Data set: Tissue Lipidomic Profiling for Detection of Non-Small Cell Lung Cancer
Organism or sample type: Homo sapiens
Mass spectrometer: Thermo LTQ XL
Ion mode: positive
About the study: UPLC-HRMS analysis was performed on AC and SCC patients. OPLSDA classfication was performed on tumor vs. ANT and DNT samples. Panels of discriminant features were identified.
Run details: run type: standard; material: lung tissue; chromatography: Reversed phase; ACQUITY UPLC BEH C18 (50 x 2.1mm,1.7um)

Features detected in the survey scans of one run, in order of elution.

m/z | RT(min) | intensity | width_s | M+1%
181.1222 | 0.56 | 2.3e5 | 13 | -
352.2572 | 0.56 | 1.9e5 | 6 | -
267.1952 | 0.56 | 1.7e5 | 5 | -
662.5462 | 0.58 | 4.3e5 | 7 | -
285.2897 | 0.58 | 4.3e5 | 6 | -
244.2634 | 0.58 | 4.1e5 | 7 | -
510.4633 | 0.58 | 2.7e5 | 12 | -
574.4188 | 0.58 | 2.3e5 | 7 | -
305.2684 | 0.58 | 2.3e5 | 5 | -
295.2269 | 0.58 | 2.3e5 | 13 | -
632.5361 | 0.60 | 4.8e5 | 8 | 40
644.4520 | 0.60 | 4.8e5 | 5 | 34
555.5267 | 0.60 | 4.2e5 | 6 | -
336.2510 | 0.60 | 3.1e5 | 17 | -
278.2088 | 0.60 | 2.8e5 | 6 | -
270.2429 | 0.60 | 2.7e5 | 17 | -
298.3466 | 0.60 | 2.4e5 | 13 | -
255.1954 | 0.60 | 1.8e5 | 7 | -
429.3688 | 0.60 | 1.7e5 | 13 | -
704.5547 | 0.62 | 4.5e5 | 9 | -
406.2931 | 0.62 | 3.6e5 | 21 | -
214.2529 | 0.62 | 3.4e5 | 7 | -
316.2844 | 0.62 | 3.1e5 | 9 | -
242.2475 | 0.62 | 2.9e5 | 9 | -
386.3262 | 0.62 | 2.8e5 | 8 | -
664.5621 | 0.62 | 2.2e5 | 8 | -
314.2690 | 0.64 | 3.8e5 | 28 | -
199.1692 | 0.64 | 2.9e5 | 9 | -
332.2795 | 0.64 | 2.9e5 | 8 | -
251.2003 | 0.64 | 2.4e5 | 11 | -
478.4102 | 0.64 | 2.2e5 | 6 | -
420.3469 | 0.64 | 2.2e5 | 7 | -
424.3030 | 0.64 | 2.0e5 | 11 | -
277.1798 | 0.66 | 4.2e5 | 9 | -
366.3000 | 0.66 | 4.1e5 | 14 | -
161.0960 | 0.66 | 3.1e5 | 7 | -
203.1067 | 0.66 | 3.0e5 | 6 | -
281.1747 | 0.66 | 2.7e5 | 7 | -
451.3896 | 0.66 | 2.4e5 | 6 | -
316.2248 | 0.66 | 1.9e5 | 6 | -
267.0389 | 0.66 | 1.3e5 | 17 | -
672.5287 | 0.68 | 2.7e5 | 8 | -
256.2996 | 0.68 | 2.3e5 | 7 | -
306.2791 | 0.68 | 1.9e5 | 5 | -
378.2978 | 0.68 | 1.9e5 | 18 | -
432.3880 | 0.68 | 1.4e5 | 12 | -
175.1190 | 0.68 | 1.4e5 | 18 | -
249.1848 | 0.68 | 1.2e5 | 11 | -
173.0812 | 0.68 | 1.1e5 | 7 | -
404.3371 | 0.70 | 3.4e5 | 8 | -
279.2316 | 0.70 | 2.8e5 | 14 | -
388.2820 | 0.70 | 2.5e5 | 10 | -
466.3641 | 0.70 | 2.2e5 | 5 | -
178.1226 | 0.70 | 1.6e5 | 12 | -
726.6355 | 0.70 | 1.5e5 | 7 | -
594.5209 | 0.70 | 1.4e5 | 5 | -
311.1644 | 0.70 | 1.3e5 | 14 | -
499.4471 | 0.70 | 1.2e5 | 6 | -
278.2475 | 0.72 | 4.7e5 | 12 | -
431.4114 | 0.72 | 3.3e5 | 47 | -
592.3726 | 0.72 | 3.1e5 | 31 | -
742.6302 | 0.72 | 2.8e5 | 7 | -
313.3215 | 0.72 | 2.1e5 | 5 | -
328.3212 | 0.72 | 1.9e5 | 11 | -
471.3798 | 0.72 | 1.6e5 | 7 | -
344.3355 | 0.72 | 1.6e5 | 11 | -
336.2297 | 0.72 | 1.6e5 | 13 | -
355.2842 | 0.72 | 1.6e5 | 9 | -
404.3136 | 0.72 | 1.2e5 | 13 | -
421.0533 | 0.72 | 1.0e5 | 13 | -
336.3107 | 0.74 | 3.7e5 | 10 | -
228.2686 | 0.74 | 3.2e5 | 7 | -
298.0821 | 0.74 | 3.1e5 | 7 | -
280.1624 | 0.74 | 2.8e5 | 24 | -
301.1412 | 0.74 | 2.7e5 | 7 | -
408.3685 | 0.74 | 2.6e5 | 11 | -
380.3370 | 0.74 | 2.6e5 | 8 | -
636.3983 | 0.74 | 2.4e5 | 20 | -
151.0353 | 0.74 | 2.1e5 | 37 | -
150.0267 | 0.74 | 2.0e5 | 27 | -
284.1338 | 0.74 | 1.9e5 | 49 | -
358.9801 | 0.74 | 1.8e5 | 5 | -
913.7322 | 0.74 | 1.7e5 | 8 | -
299.3059 | 0.74 | 1.7e5 | 5 | -
416.2683 | 0.74 | 1.7e5 | 6 | -
411.3586 | 0.74 | 1.7e5 | 10 | -
324.2170 | 0.74 | 1.7e5 | 5 | -
334.2142 | 0.74 | 1.5e5 | 6 | -
149.0449 | 0.74 | 1.5e5 | 5 | -
269.2474 | 0.74 | 1.4e5 | 5 | -
242.2840 | 0.74 | 1.3e5 | 7 | -
536.1659 | 0.74 | 1.3e5 | 8 | -
209.1024 | 0.76 | 4.2e5 | 7 | -
548.3463 | 0.76 | 3.1e5 | 11 | -
460.2933 | 0.76 | 2.9e5 | 8 | -
427.0671 | 0.76 | 2.4e5 | 6 | -
190.0713 | 0.76 | 1.8e5 | 6 | -
374.3263 | 0.76 | 1.8e5 | 7 | -
401.4100 | 0.76 | 1.6e5 | 12 | -
388.3421 | 0.76 | 1.6e5 | 11 | -
191.0919 | 0.76 | 1.6e5 | 5 | -
363.3109 | 0.76 | 1.5e5 | 7 | -
136.0618 | 0.76 | 1.5e5 | 12 | -
190.0498 | 0.76 | 1.5e5 | 12 | -
224.0629 | 0.76 | 1.4e5 | 5 | -
500.3928 | 0.76 | 1.3e5 | 12 | -
680.4242 | 0.76 | 1.2e5 | 9 | -
177.1022 | 0.76 | 1.2e5 | 8 | -
428.3846 | 0.78 | 4.0e5 | 46 | -
398.3631 | 0.78 | 3.4e5 | 8 | -
655.3153 | 0.78 | 2.8e5 | 12 | -
434.1698 | 0.78 | 2.7e5 | 6 | -
408.2876 | 0.78 | 2.5e5 | 7 | -
348.2886 | 0.78 | 2.5e5 | 21 | -
766.5305 | 0.78 | 2.4e5 | 5 | -
417.4055 | 0.78 | 2.2e5 | 6 | -
481.3564 | 0.78 | 2.2e5 | 32 | -
469.4362 | 0.78 | 2.0e5 | 51 | -
299.0793 | 0.78 | 1.9e5 | 5 | -
360.3109 | 0.78 | 1.7e5 | 10 | -
418.3529 | 0.78 | 1.5e5 | 6 | -
714.5753 | 0.78 | 1.5e5 | 7 | -
382.0828 | 0.78 | 1.4e5 | 15 | -
674.5830 | 0.78 | 1.4e5 | 8 | -
678.4786 | 0.80 | 2.9e5 | 7 | 48
324.2897 | 0.80 | 2.7e5 | 13 | -
722.5053 | 0.80 | 2.2e5 | 7 | -
416.3552 | 0.80 | 1.9e5 | 6 | -
355.3684 | 0.80 | 1.3e5 | 5 | -
402.3946 | 0.80 | 9.2e4 | 5 | -
395.2770 | 0.82 | 4.3e5 | 11 | -
634.4527 | 0.82 | 3.2e5 | 8 | 37
506.4417 | 0.82 | 2.8e5 | 7 | -
590.3502 | 0.82 | 2.6e5 | 9 | -
483.4519 | 0.82 | 2.2e5 | 11 | -
214.0417 | 0.82 | 1.9e5 | 400 | -
543.4730 | 0.82 | 1.8e5 | 6 | -
306.3001 | 0.82 | 1.7e5 | 46 | -
289.0204 | 0.82 | 1.3e5 | 13 | -
346.2720 | 0.82 | 1.3e5 | 12 | -
413.3734 | 0.84 | 2.5e5 | 18 | -
419.3159 | 0.84 | 1.8e5 | 14 | -
186.1125 | 0.84 | 1.2e5 | 6 | -
141.1022 | 0.84 | 1.2e5 | 7 | -
523.2659 | 0.86 | 3.9e5 | 7 | -
546.3997 | 0.86 | 3.8e5 | 7 | -
590.4263 | 0.86 | 3.2e5 | 7 | -
219.1379 | 0.86 | 2.7e5 | 6 | -
502.3744 | 0.86 | 2.6e5 | 12 | -
328.2844 | 0.86 | 2.5e5 | 17 | -
488.4311 | 0.86 | 2.0e5 | 5 | -
539.2407 | 0.86 | 1.8e5 | 5 | -
185.0234 | 0.86 | 1.6e5 | 106 | -
145.1053 | 0.86 | 1.4e5 | 48 | -
258.2427 | 0.86 | 1.4e5 | 5 | -
124.0758 | 0.86 | 1.3e5 | 12 | -
368.3522 | 0.86 | 1.3e5 | 14 | -
339.2895 | 0.86 | 8.6e4 | 8 | -
776.5718 | 0.87 | 2.3e5 | 7 | -
110.0605 | 0.87 | 1.4e5 | 12 | -
341.3520 | 0.89 | 2.4e5 | 5 | -
372.2869 | 0.89 | 2.4e5 | 6 | -
543.4000 | 0.89 | 2.2e5 | 7 | -
389.3966 | 0.89 | 1.0e5 | 15 | -
411.3943 | 0.93 | 4.5e5 | 13 | -
242.2113 | 0.93 | 3.3e5 | 8 | -
572.3585 | 0.93 | 3.3e5 | 7 | -
153.0910 | 0.93 | 3.0e5 | 7 | -
732.5470 | 0.93 | 2.9e5 | 11 | -
376.2842 | 0.93 | 2.9e5 | 6 | -
528.3130 | 0.93 | 2.3e5 | 5 | -
631.6108 | 0.93 | 2.0e5 | 11 | -
327.3371 | 0.93 | 1.9e5 | 6 | -
511.2864 | 0.93 | 1.8e5 | 5 | -
317.1960 | 0.93 | 1.7e5 | 294 | -
143.0396 | 0.93 | 1.5e5 | 60 | -
357.2325 | 0.93 | 1.4e5 | 57 | -
127.0867 | 0.93 | 1.3e5 | 11 | -
890.6107 | 0.95 | 4.6e5 | 8 | 79
160.1808 | 0.95 | 4.5e5 | 169 | -
494.1726 | 0.95 | 4.5e5 | 7 | 36
299.0790 | 0.95 | 4.2e5 | 7 | -
399.3581 | 0.95 | 3.9e5 | 6 | -
566.4416 | 0.95 | 3.7e5 | 7 | -
604.3846 | 0.95 | 3.7e5 | 6 | -
224.0626 | 0.95 | 3.6e5 | 7 | -
149.0448 | 0.95 | 3.4e5 | 6 | -
326.3053 | 0.95 | 3.3e5 | 9 | -
191.0919 | 0.95 | 3.1e5 | 8 | -
167.0553 | 0.95 | 3.0e5 | 5 | -
319.1903 | 0.95 | 2.9e5 | 6 | -
355.0697 | 0.95 | 2.7e5 | 7 | -
364.3417 | 0.95 | 2.7e5 | 21 | -
555.3466 | 0.95 | 2.7e5 | 5 | -
322.0776 | 0.95 | 2.7e5 | 7 | -
861.6032 | 0.95 | 2.5e5 | 6 | -
567.3430 | 0.95 | 2.4e5 | 6 | -
462.1464 | 0.95 | 2.4e5 | 7 | -
276.1939 | 0.95 | 2.0e5 | 8 | -
342.3003 | 0.95 | 1.6e5 | 27 | -
130.0863 | 0.95 | 1.4e5 | 46 | -
135.0553 | 0.95 | 1.3e5 | 25 | -
209.0965 | 0.95 | 1.3e5 | 50 | -
634.3582 | 0.95 | 1.3e5 | 6 | -
299.0617 | 0.97 | 4.3e5 | 7 | -
341.1087 | 0.97 | 3.3e5 | 7 | -
408.2873 | 0.97 | 3.1e5 | 9 | -
262.9977 | 0.97 | 2.4e5 | 145 | -
125.1075 | 0.97 | 2.4e5 | 95 | -
136.0757 | 0.97 | 1.4e5 | 47 | -
393.3167 | 0.99 | 4.9e5 | 7 | -
262.1777 | 0.99 | 4.6e5 | 7 | -
388.3789 | 0.99 | 2.8e5 | 6 | -
496.4205 | 0.99 | 2.8e5 | 13 | -
540.4468 | 0.99 | 2.3e5 | 8 | -
408.3681 | 0.99 | 2.0e5 | 11 | -
439.3891 | 0.99 | 2.0e5 | 7 | -
488.3256 | 0.99 | 1.8e5 | 7 | -
584.4725 | 0.99 | 1.8e5 | 6 | -
412.3901 | 0.99 | 1.7e5 | 5 | -
452.3949 | 0.99 | 1.4e5 | 24 | -
570.8609 | 0.99 | 1.3e5 | 20 | -
416.3733 | 0.99 | 1.2e5 | 7 | -
697.3613 | 1.01 | 3.9e5 | 6 | 52
619.5020 | 1.01 | 3.2e5 | 8 | -
324.3258 | 1.01 | 2.5e5 | 8 | -
417.3324 | 1.01 | 2.1e5 | 7 | -
439.3143 | 1.01 | 1.5e5 | 5 | -
388.3420 | 1.01 | 1.3e5 | 8 | -
425.4101 | 1.01 | 1.1e5 | 6 | -
674.4627 | 1.03 | 3.1e5 | 6 | -
668.3470 | 1.03 | 3.0e5 | 6 | -
675.2607 | 1.03 | 2.9e5 | 6 | -
411.3687 | 1.03 | 2.8e5 | 8 | -
695.3590 | 1.03 | 2.3e5 | 6 | -
340.3211 | 1.03 | 2.0e5 | 6 | -
304.0243 | 1.03 | 1.8e5 | 148 | -
614.4839 | 1.03 | 1.6e5 | 13 | -
597.5196 | 1.03 | 1.5e5 | 6 | -
119.0898 | 1.03 | 1.4e5 | 32 | -
335.2942 | 1.05 | 4.5e5 | 9 | -
679.4177 | 1.05 | 3.5e5 | 7 | 68
695.3916 | 1.05 | 3.3e5 | 7 | -
526.4313 | 1.05 | 1.9e5 | 28 | -
350.3265 | 1.05 | 1.7e5 | 52 | -
658.5101 | 1.05 | 1.2e5 | 7 | -
380.3371 | 1.07 | 4.5e5 | 8 | -
363.3105 | 1.07 | 3.1e5 | 6 | -
328.3211 | 1.07 | 2.6e5 | 10 | -
421.0532 | 1.07 | 1.5e5 | 26 | -
320.2878 | 1.07 | 8.5e4 | 10 | -
368.3157 | 1.09 | 1.5e5 | 13 | -
177.1022 | 1.09 | 1.2e5 | 26 | -
322.3187 | 1.09 | 8.8e4 | 8 | -
458.4396 | 1.09 | 8.0e4 | 7 | -
505.3979 | 1.11 | 3.5e5 | 8 | -
483.4161 | 1.11 | 2.8e5 | 8 | 46
356.3159 | 1.11 | 2.8e5 | 18 | -
403.3534 | 1.11 | 1.7e5 | 10 | -
517.4941 | 1.11 | 1.5e5 | 6 | -
380.2770 | 1.11 | 1.4e5 | 10 | -
771.6169 | 1.11 | 1.1e5 | 21 | -
343.3319 | 1.11 | 9.8e4 | 24 | -
263.2369 | 1.13 | 1.9e5 | 7 | -
298.3467 | 1.13 | 1.7e5 | 27 | -
334.3108 | 1.13 | 1.3e5 | 9 | -
381.3108 | 1.13 | 1.3e5 | 6 | -
254.2476 | 1.13 | 1.1e5 | 24 | -
181.1435 | 1.13 | 8.7e4 | 11 | -
147.9837 | 1.13 | 7.8e4 | 10 | -
390.3132 | 1.15 | 2.3e5 | 6 | -
291.1954 | 1.15 | 1.6e5 | 8 | -
412.2951 | 1.15 | 1.4e5 | 5 | -
101.0965 | 1.15 | 1.3e5 | 45 | -
424.3762 | 1.15 | 1.3e5 | 5 | -
186.1852 | 1.15 | 1.2e5 | 18 | -
232.0337 | 1.15 | 9.4e4 | 15 | -
165.1023 | 1.15 | 9.3e4 | 14 | -
183.0917 | 1.15 | 8.9e4 | 11 | -
116.0709 | 1.15 | 8.5e4 | 13 | -
614.8868 | 1.17 | 1.5e5 | 25 | -
296.0241 | 1.17 | 1.1e5 | 28 | -
338.3204 | 1.17 | 1.1e5 | 17 | -
389.3970 | 1.17 | 1.0e5 | 25 | -
156.1384 | 1.17 | 8.6e4 | 14 | -
490.4601 | 1.19 | 4.5e5 | 10 | 43
245.7332 | 1.19 | 2.2e5 | 10 | -
298.2436 | 1.19 | 1.7e5 | 46 | -
139.0866 | 1.19 | 1.6e5 | 137 | -
401.4102 | 1.19 | 1.6e5 | 25 | -
152.0818 | 1.19 | 9.7e4 | 20 | -
246.1013 | 1.19 | 9.4e4 | 15 | -
848.6296 | 1.19 | 9.3e4 | 6 | -
290.2091 | 1.19 | 9.3e4 | 7 | -
636.9002 | 1.19 | 9.1e4 | 10 | -
181.9882 | 1.19 | 7.6e4 | 5 | -
268.2271 | 1.21 | 4.6e5 | 11 | 19
319.3042 | 1.21 | 3.1e5 | 13 | -
310.2740 | 1.21 | 2.4e5 | 10 | -
200.1645 | 1.21 | 1.8e5 | 13 | -
394.3526 | 1.21 | 1.4e5 | 30 | -
249.1849 | 1.21 | 1.3e5 | 10 | -
198.1236 | 1.21 | 1.0e5 | 11 | -
338.3251 | 1.21 | 8.9e4 | 7 | -
516.4264 | 1.21 | 8.6e4 | 7 | -
238.2164 | 1.23 | 3.0e5 | 11 | -
306.2040 | 1.23 | 2.7e5 | 8 | -
206.0458 | 1.23 | 1.6e5 | 25 | -
804.6039 | 1.23 | 1.5e5 | 6 | -
566.4417 | 1.23 | 1.2e5 | 6 | -
110.0716 | 1.23 | 1.2e5 | 27 | -
110.0604 | 1.23 | 1.1e5 | 34 | -
312.1660 | 1.23 | 9.9e4 | 12 | -
141.1637 | 1.23 | 8.6e4 | 11 | -
162.1025 | 1.23 | 8.3e4 | 17 | -
369.3836 | 1.25 | 2.1e5 | 6 | -
760.5777 | 1.25 | 1.9e5 | 7 | -
503.2560 | 1.25 | 1.9e5 | 5 | -
520.2827 | 1.25 | 1.3e5 | 5 | -
195.1379 | 1.25 | 1.1e5 | 24 | -
223.1177 | 1.25 | 1.0e5 | 17 | -
161.0821 | 1.25 | 1.0e5 | 18 | -
716.5514 | 1.27 | 2.9e5 | 7 | -
273.1671 | 1.27 | 1.5e5 | 47 | -
124.0759 | 1.27 | 1.4e5 | 30 | -
341.3163 | 1.27 | 1.1e5 | 17 | -
520.3327 | 1.27 | 1.1e5 | 21 | -
289.2736 | 1.27 | 1.1e5 | 28 | -
330.2864 | 1.27 | 9.9e4 | 108 | -
197.0371 | 1.27 | 9.7e4 | 20 | -
185.0920 | 1.27 | 9.5e4 | 17 | -
797.6327 | 1.27 | 9.1e4 | 7 | -
133.1012 | 1.27 | 8.2e4 | 6 | -
410.3477 | 1.27 | 7.7e4 | 12 | -
430.3893 | 1.29 | 3.2e5 | 8 | -
469.4001 | 1.29 | 2.9e5 | 6 | 38
672.5256 | 1.29 | 2.9e5 | 8 | -
439.4257 | 1.29 | 2.8e5 | 8 | -
300.2896 | 1.29 | 2.1e5 | 8 | -
206.0716 | 1.29 | 1.9e5 | 49 | -
370.3315 | 1.29 | 1.8e5 | 21 | -
418.3888 | 1.29 | 1.7e5 | 7 | -
404.3494 | 1.29 | 1.6e5 | 5 | -
454.3736 | 1.29 | 9.2e4 | 13 | -
495.3315 | 1.29 | 9.0e4 | 21 | -
327.2013 | 1.29 | 8.3e4 | 20 | -
435.3274 | 1.29 | 8.3e4 | 7 | -
212.2008 | 1.31 | 4.6e5 | 8 | -
412.3897 | 1.31 | 4.6e5 | 7 | -
395.3634 | 1.31 | 4.2e5 | 8 | 31
413.3835 | 1.31 | 3.3e5 | 8 | -
297.0823 | 1.31 | 2.2e5 | 7 | -
413.4088 | 1.31 | 2.0e5 | 8 | -
385.3775 | 1.31 | 1.8e5 | 7 | -
136.0618 | 1.31 | 1.5e5 | 24 | -
415.1269 | 1.31 | 1.4e5 | 5 | -
224.0626 | 1.31 | 1.4e5 | 6 | -
380.3517 | 1.31 | 1.3e5 | 7 | -
218.2115 | 1.31 | 1.0e5 | 21 | -
337.3101 | 1.31 | 9.7e4 | 5 | -
684.2029 | 1.31 | 9.6e4 | 24 | -
116.0821 | 1.31 | 9.0e4 | 17 | -
120.0559 | 1.31 | 8.4e4 | 19 | -
575.1050 | 1.33 | 3.7e5 | 7 | 55
628.4990 | 1.33 | 3.6e5 | 7 | -
445.1198 | 1.33 | 2.3e5 | 7 | -
398.3735 | 1.33 | 2.2e5 | 6 | -
556.4422 | 1.33 | 1.0e5 | 17 | -
530.4056 | 1.33 | 9.6e4 | 6 | -
187.1077 | 1.35 | 8.8e4 | 14 | -
584.4729 | 1.37 | 4.0e5 | 8 | -
443.2768 | 1.37 | 2.4e5 | 6 | -
387.3104 | 1.37 | 2.3e5 | 6 | -
495.4150 | 1.37 | 2.0e5 | 7 | -
789.6683 | 1.37 | 1.4e5 | 30 | 67
396.2592 | 1.37 | 8.5e4 | 7 | -
611.4992 | 1.39 | 2.6e5 | 7 | -
422.3476 | 1.39 | 1.4e5 | 5 | -
458.2803 | 1.39 | 1.3e5 | 14 | -
420.2145 | 1.39 | 9.8e4 | 22 | -
540.4470 | 1.41 | 4.6e5 | 8 | -
501.4988 | 1.41 | 1.3e5 | 5 | -
151.0866 | 1.41 | 1.2e5 | 26 | -
297.2900 | 1.41 | 8.5e4 | 5 | -
496.4204 | 1.43 | 4.7e5 | 8 | -
255.2428 | 1.43 | 1.5e5 | 12 | -
100.0762 | 1.43 | 1.5e5 | 87 | -
295.7594 | 1.43 | 1.3e5 | 6 | -
123.0919 | 1.43 | 1.1e5 | 20 | -
328.3210 | 1.43 | 9.4e4 | 9 | -
563.5508 | 1.45 | 4.1e5 | 5 | 50
182.1903 | 1.45 | 1.2e5 | 7 | -
109.0764 | 1.45 | 1.2e5 | 24 | -
147.1168 | 1.47 | 4.1e5 | 13 | -
229.1930 | 1.47 | 3.8e5 | 7 | -
269.2110 | 1.47 | 3.8e5 | 15 | -
452.3943 | 1.47 | 3.6e5 | 11 | -
137.0961 | 1.47 | 2.9e5 | 14 | -
119.0858 | 1.47 | 2.3e5 | 15 | -
155.1066 | 1.47 | 2.0e5 | 14 | -
